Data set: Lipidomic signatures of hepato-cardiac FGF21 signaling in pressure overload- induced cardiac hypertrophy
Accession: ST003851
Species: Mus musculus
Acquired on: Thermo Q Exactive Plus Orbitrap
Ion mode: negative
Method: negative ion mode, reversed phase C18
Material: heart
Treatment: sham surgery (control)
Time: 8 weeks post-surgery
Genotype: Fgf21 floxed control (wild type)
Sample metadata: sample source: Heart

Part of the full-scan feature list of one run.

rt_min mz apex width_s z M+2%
7.55 812.5826 1.5e6 9 1 14
7.55 311.1690 9.0e5 99 - -
7.55 156.8936 5.3e5 16 - -
7.55 859.5883 5.1e5 60 - -
7.56 242.9057 5.5e5 12 - -
7.56 243.8993 5.4e5 7 - -
7.61 838.5981 2.4e6 8 1 14
7.61 816.5775 1.3e6 8 1 13
7.61 848.5823 1.1e6 8 1 15
7.65 160.8915 6.7e5 28 - -
7.70 854.5930 8.0e5 8 1 19
7.71 832.5509 2.9e6 11 1 15
7.71 774.5462 8.2e5 10 1 14
7.71 158.8918 5.1e5 17 - -
7.74 818.5714 2.1e6 11 1 17
7.74 162.8921 1.6e6 22 - -
7.74 190.8873 1.2e6 28 - -
7.74 159.8926 1.1e6 46 - -
7.74 160.8914 1.0e6 5 - -
7.74 156.8935 9.7e5 8 - -
7.74 187.8876 8.4e5 13 - -
7.74 184.8886 7.9e5 15 - -
7.74 188.8866 7.7e5 43 - -
7.74 798.5452 6.9e5 9 1 33
7.74 164.8942 6.5e5 14 - -
7.74 161.8843 5.7e5 19 - -
7.74 161.8928 5.5e5 51 - -
7.74 222.8776 5.1e5 31 - -
7.75 878.5925 2.0e8 9 1 16
7.75 868.5648 5.6e5 9 - -
7.78 160.8912 8.0e5 7 - -
7.79 722.5137 2.0e7 7 1 11
7.81 788.5814 9.0e5 11 1 18
7.82 775.5976 5.7e6 9 1 13
7.83 790.5398 3.1e6 8 1 12
7.83 904.6086 1.0e6 11 1 -
7.87 752.5240 1.1e6 8 1 16
7.88 748.5294 1.2e7 10 1 12
7.89 204.9395 7.2e5 27 - -
7.91 760.5294 1.1e6 11 1 16
7.94 778.5616 2.3e7 10 1 11
8.06 190.8874 6.5e5 11 - -
8.08 774.5456 1.7e6 10 1 13
8.17 804.5775 4.9e7 13 1 13
8.17 698.5139 4.2e6 8 1 8
8.17 801.6143 3.8e6 8 1 11
8.17 156.8936 5.9e5 21 - -
8.17 204.9396 5.8e5 12 - -
8.18 162.8922 9.2e5 27 - -
8.18 160.8915 6.8e5 27 - -
8.18 190.8874 6.6e5 15 - -
8.23 156.8936 6.0e5 6 - -
8.25 750.5453 6.7e5 9 1 15
8.26 760.5296 5.5e6 9 1 12
8.30 582.5108 1.8e6 8 1 8
8.38 854.5922 4.3e7 10 1 15
8.38 724.5294 8.2e5 18 1 -
8.41 513.4458 1.5e6 7 1 -
8.41 857.6015 1.3e6 10 1 -
8.44 969.4232 8.7e5 16 - -
8.45 962.4209 8.7e5 15 - -
8.50 966.4207 1.4e6 16 - -
8.50 906.4605 7.3e5 15 1 25
8.51 790.5402 3.2e8 10 1 13
8.51 890.4650 8.3e6 14 1 20
8.51 968.4203 1.8e6 15 - -
8.51 964.4191 6.2e5 16 - -
8.52 970.4227 7.4e5 14 1 -
8.53 967.4213 1.2e6 15 - -
8.54 965.4208 1.5e6 14 - -
8.56 880.6082 9.1e6 11 1 15
8.56 816.5555 4.3e6 6 1 14
8.61 939.4702 5.3e5 26 - -
8.65 748.5295 1.7e6 12 1 16
8.68 775.5506 1.4e6 11 1 11
8.68 608.5267 5.7e5 8 1 9
8.73 204.9396 5.0e5 9 - -
8.79 862.5978 4.5e6 11 1 15
8.79 204.9396 5.1e5 4 - -
8.80 830.5933 2.5e7 12 1 14
8.80 162.8922 8.9e5 57 - -
8.80 159.8927 5.4e5 27 - -
8.83 716.5246 1.7e6 14 1 -
8.84 160.8915 6.1e5 29 - -
9.02 892.6086 2.6e6 13 1 17
9.07 866.4655 2.9e6 9 - -
9.07 942.4210 5.8e5 9 1 -
9.08 766.5406 6.8e7 10 1 12
9.08 789.6136 9.9e5 16 1 19
9.10 867.4684 1.8e6 9 1 8
9.10 944.4208 8.3e5 9 - -
9.10 180.8585 6.1e5 14 - -
9.14 581.5269 3.7e6 9 1 8
9.14 915.4699 5.7e5 15 - -
9.19 792.5564 7.2e6 9 1 12
9.21 246.8238 6.8e5 16 - -
9.23 200.8581 1.3e6 18 - -
9.23 804.5564 6.8e5 13 1 15
9.23 244.8230 5.1e5 16 - -
9.30 242.9058 5.9e5 13 - -
9.31 864.6140 1.9e6 11 1 16
9.31 243.8993 8.2e5 10 - -
9.36 906.6249 7.0e5 9 1 17
9.36 818.5927 6.8e5 17 1 12
9.36 190.8874 6.3e5 52 - -
9.36 160.8915 6.0e5 21 - -
9.36 159.8927 5.8e5 31 - -
9.37 788.5824 2.8e6 10 1 11
9.42 880.6085 4.9e6 12 1 16
9.50 742.5404 1.0e7 12 1 11
9.50 856.6081 1.8e6 13 1 14
9.50 764.5825 8.0e5 21 - -
9.50 842.4655 6.0e5 8 1 16
9.50 815.6295 5.6e5 12 - -
9.52 952.4258 1.9e6 12 - -
9.52 954.4277 8.6e5 12 - -
9.52 745.6113 7.6e5 18 - -
9.56 874.4703 9.1e6 9 - -
9.56 876.4761 1.7e6 9 1 7
9.56 951.4269 1.2e6 12 - -
9.56 750.5446 9.4e5 10 1 14
9.56 953.4289 8.5e5 11 - -
9.56 890.4652 6.4e5 12 1 25
9.58 774.5454 1.5e8 10 1 13
9.59 162.8921 6.0e5 6 - -
9.60 875.4731 4.9e6 9 - -
9.60 950.4256 1.5e6 12 - -
9.60 949.4260 1.4e6 12 - -
9.60 946.4264 9.5e5 12 1 67
9.61 596.5264 1.0e7 9 1 7
9.61 613.5164 1.0e6 9 1 10
9.64 158.9743 2.0e6 367 1 -
9.65 800.5608 3.8e6 10 1 15
9.65 923.4747 6.4e5 21 1 21
9.67 180.8584 5.3e5 20 - -
9.70 804.5561 4.4e6 10 1 13
9.83 868.6090 6.4e5 14 1 -
9.84 790.5983 8.2e5 20 1 -
9.89 245.8948 6.7e5 18 - -
9.90 200.8581 1.9e6 42 - -
9.90 243.8994 1.7e6 18 - -
9.90 242.9058 8.3e5 39 - -
9.91 244.8972 1.3e6 29 - -
9.91 190.8875 7.0e5 44 - -
9.91 156.8937 5.7e5 55 - -
9.95 199.8503 6.4e5 37 - -
9.99 198.9036 5.2e5 31 - -
10.03 776.5617 4.4e6 10 1 12
10.05 243.8242 7.7e5 41 - -
10.05 240.8251 6.4e5 41 - -
10.05 336.8564 6.1e5 42 - -
10.12 246.8238 1.1e6 41 - -
10.15 792.5567 1.3e7 12 1 13
10.18 244.8230 7.1e5 41 - -
10.20 700.5299 1.9e6 12 1 9
10.20 768.5562 1.5e6 11 1 14
10.33 750.5457 1.6e7 11 1 11
10.35 882.6244 1.2e6 11 1 18
10.37 190.8874 6.2e5 6 - -
10.41 906.6246 1.0e6 13 1 19
10.45 204.9396 5.7e5 20 - -
10.46 803.6300 1.6e7 12 1 12
10.46 776.5613 8.3e6 12 1 12
10.47 780.5558 9.8e5 11 1 12
10.47 859.5886 7.6e5 25 1 20
10.57 816.6137 8.5e5 18 - -
10.62 806.5932 4.5e6 13 1 13
10.71 243.8993 1.1e6 13 - -
10.71 200.8581 1.1e6 18 - -
10.71 244.8971 6.2e5 10 - -
10.71 156.8937 5.5e5 19 - -
10.71 242.9057 5.3e5 19 - -
10.85 204.9396 5.3e5 87 - -
10.88 726.5457 7.1e6 11 1 10
10.88 855.6608 2.1e6 11 1 16
10.88 752.5609 8.6e5 12 1 12
10.89 833.6120 7.0e6 22 - -
10.90 190.8874 6.9e5 39 - -
10.94 832.6089 1.4e7 22 - -
10.94 829.6456 3.0e6 15 1 12
10.97 834.6150 2.0e6 21 - -
10.98 788.5611 8.7e5 13 1 -
10.98 778.5769 6.3e5 14 1 14
11.08 794.5717 1.4e6 11 1 14
11.14 610.5421 1.2e6 11 1 8
11.16 818.5719 1.3e6 12 1 13
11.21 572.4327 7.7e5 9 1 8
11.21 199.8502 5.2e5 12 - -
11.34 728.5612 9.0e5 14 - -
11.41 718.5403 1.0e6 11 1 -
11.44 858.6242 1.3e6 17 1 -
11.46 190.8874 7.3e5 125 - -
11.46 199.8502 6.8e5 14 - -
11.46 160.8915 6.4e5 182 - -
11.51 199.8502 6.6e5 3 - -
11.53 776.5611 1.1e6 14 1 11
11.61 242.9058 9.9e5 119 - -
11.64 199.8502 7.1e5 14 - -
11.64 636.5580 6.6e5 10 1 11
11.75 744.5564 3.9e6 14 1 11
